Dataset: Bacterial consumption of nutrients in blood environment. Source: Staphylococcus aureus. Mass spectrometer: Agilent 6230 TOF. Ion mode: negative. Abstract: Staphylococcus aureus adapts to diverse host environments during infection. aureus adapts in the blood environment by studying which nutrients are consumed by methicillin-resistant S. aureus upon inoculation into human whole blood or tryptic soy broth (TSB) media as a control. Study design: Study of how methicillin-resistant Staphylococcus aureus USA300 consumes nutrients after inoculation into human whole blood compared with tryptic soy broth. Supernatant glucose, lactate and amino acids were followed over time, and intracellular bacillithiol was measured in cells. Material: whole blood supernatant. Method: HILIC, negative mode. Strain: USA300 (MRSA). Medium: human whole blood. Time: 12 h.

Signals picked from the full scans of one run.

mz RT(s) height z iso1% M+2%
764.761 654 6.5e3 - - -
1021.622 655 1.1e4 - - -
296.972 655 7.1e3 - - -
339.217 656 1.3e4 - - -
269.089 656 1.2e4 - - -
351.092 656 7.3e3 - - -
224.997 656 6.1e3 - - -
628.796 657 6.7e3 - - -
694.778 658 9.1e3 - - -
476.842 658 6.2e3 - - -
286.026 659 9.6e3 - - -
262.914 659 6.1e3 - - -
269.086 660 1.6e4 - - -
474.842 660 9.7e3 - - -
762.763 660 9.3e3 1 38 -
840.773 660 7.0e3 - - -
846.729 660 6.7e3 - - -
814.775 660 6.4e3 - - -
204.092 660 6.3e3 - - -
234.100 661 8.3e3 - - -
542.830 662 1.1e4 - - -
296.099 663 2.0e4 - - -
688.830 664 1.1e4 - - -
830.750 664 6.7e3 - - -
256.902 664 6.2e3 - - -
397.080 666 1.5e4 - - -
756.814 666 8.7e3 - - -
680.802 667 6.2e3 - - -
610.816 668 1.1e4 - - -
557.269 668 7.4e3 - - -
264.147 669 3.4e4 - - -
322.893 669 1.3e4 - - -
357.137 669 6.9e3 - - -
324.893 669 6.1e3 - - -
291.166 670 3.0e4 1 19 -
90.133 670 1.3e4 - - -
266.144 670 1.1e4 - - -
712.767 670 6.4e3 - - -
678.802 671 9.5e3 - - -
672.853 671 8.7e3 - - -
730.814 671 6.5e3 - - -
63.986 671 5.9e3 - - -
612.816 672 6.4e3 - - -
392.882 672 6.2e3 - - -
364.087 673 3.3e4 1 19 -
762.327 673 6.8e3 - - -
284.004 673 6.0e3 - - -
220.946 674 1.4e4 - - -
746.791 674 8.9e3 - - -
250.123 674 8.0e3 - - -
748.313 676 1.6e4 1 39 57
90.137 676 1.3e4 - - -
647.268 676 1.2e4 - - -
758.344 676 6.9e3 - - -
182.026 677 1.2e4 - - -
526.856 677 1.0e4 - - -
378.102 678 3.0e4 - - -
536.883 678 2.3e4 - - -
662.829 678 8.2e3 - - -
262.912 678 7.2e3 - - -
310.115 678 7.1e3 - - -
300.070 678 6.9e3 - - -
155.007 679 1.5e4 - - -
266.937 679 1.2e4 - - -
176.843 679 1.2e4 - - -
217.014 679 7.9e3 - - -
544.829 679 6.2e3 - - -
1021.651 680 1.0e4 - - -
1038.005 680 7.9e3 - - -
86.987 681 3.1e4 - - -
728.332 681 2.5e4 1 38 -
176.842 681 1.2e4 - - -
458.868 681 1.1e4 - - -
198.957 681 1.1e4 - - -
682.326 681 1.0e4 - - -
279.077 682 1.7e4 - - -
250.127 682 7.2e3 - - -
159.065 682 6.3e3 - - -
262.089 684 2.3e4 1 27 -
216.020 684 7.9e3 - - -
203.968 684 6.7e3 - - -
268.054 685 3.3e4 - - -
239.040 685 2.7e4 - - -
331.089 685 1.6e4 - - -
306.010 685 1.2e4 - - -
252.054 685 1.2e4 - - -
212.016 685 9.7e3 - - -
775.324 685 9.2e3 - - -
312.170 685 7.9e3 - - -
426.011 685 7.5e3 - - -
214.011 685 6.8e3 - - -
284.014 685 6.4e3 - - -
223.045 686 2.8e4 - - -
194.101 686 9.5e3 - - -
1035.803 686 6.9e3 - - -
441.985 686 6.7e3 - - -
190.038 686 6.4e3 - - -
177.065 686 6.1e3 - - -
111.866 689 1.2e4 - - -
340.066 689 7.8e3 - - -
